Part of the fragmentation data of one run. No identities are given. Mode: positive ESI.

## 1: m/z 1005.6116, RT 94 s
74.0971 78
147.1859 18
183.1623 100
185.1593 46
292.2269 7
401.2933 21
403.2911 45
405.2882 17

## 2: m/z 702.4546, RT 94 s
50.0606 5
50.9708 4
54.9043 5
74.0971 100
75.9104 4
147.1857 9
183.1624 85
185.1590 18
478.8548 6

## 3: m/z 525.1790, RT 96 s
70.0659 22
166.9903 25
185.0008 100
189.9948 7
240.9903 60
255.9774 10
259.0527 7
315.0416 41
317.0218 24
333.0523 14
335.0310 18
433.1178 5
451.1233 10
525.1824 6

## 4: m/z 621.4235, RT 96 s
74.0971 100
147.1857 10
183.1624 55
185.1594 12
217.2402 2

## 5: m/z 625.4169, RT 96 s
57.0704 3
74.0971 100
75.1002 4
147.1859 11
183.1624 23
184.1655 2
185.1594 32
217.7787 9
303.3249 3

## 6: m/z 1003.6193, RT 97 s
74.0971 63
147.1856 15
162.9500 2
177.1520 3
183.1623 100
184.1651 3
185.1594 26
292.2290 4
294.2245 6
401.2944 29
403.2910 33
405.2881 4
521.0839 3

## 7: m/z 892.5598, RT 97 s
74.0971 66
147.1856 13
183.1624 100
185.1593 15
292.2281 7
294.2251 3
401.2938 22
403.2905 14

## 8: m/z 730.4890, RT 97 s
74.0971 100
147.1857 13
183.1624 81
185.1594 17
292.2282 4
294.2248 2
401.2943 3
403.2913 2
520.1872 2

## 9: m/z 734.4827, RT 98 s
74.0971 100
75.1004 3
147.1857 13
183.1625 52
184.1658 4
185.1594 48
294.2245 3

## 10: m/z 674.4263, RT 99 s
74.0971 100
147.1861 11
183.1625 79
185.1594 13
303.3205 5

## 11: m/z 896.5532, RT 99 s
74.0971 100
147.1856 19
183.1625 95
184.1651 5
185.1593 56
292.2270 5
294.2261 8
401.2971 8
403.2916 27
405.2889 12

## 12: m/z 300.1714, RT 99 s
130.0655 2
241.0973 16
259.1078 100
300.1706 13

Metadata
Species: Bacillus subtilis
Treatment: sulfamethoxazole
Dataset: ChemProp2-Xenobiotic Metabolism
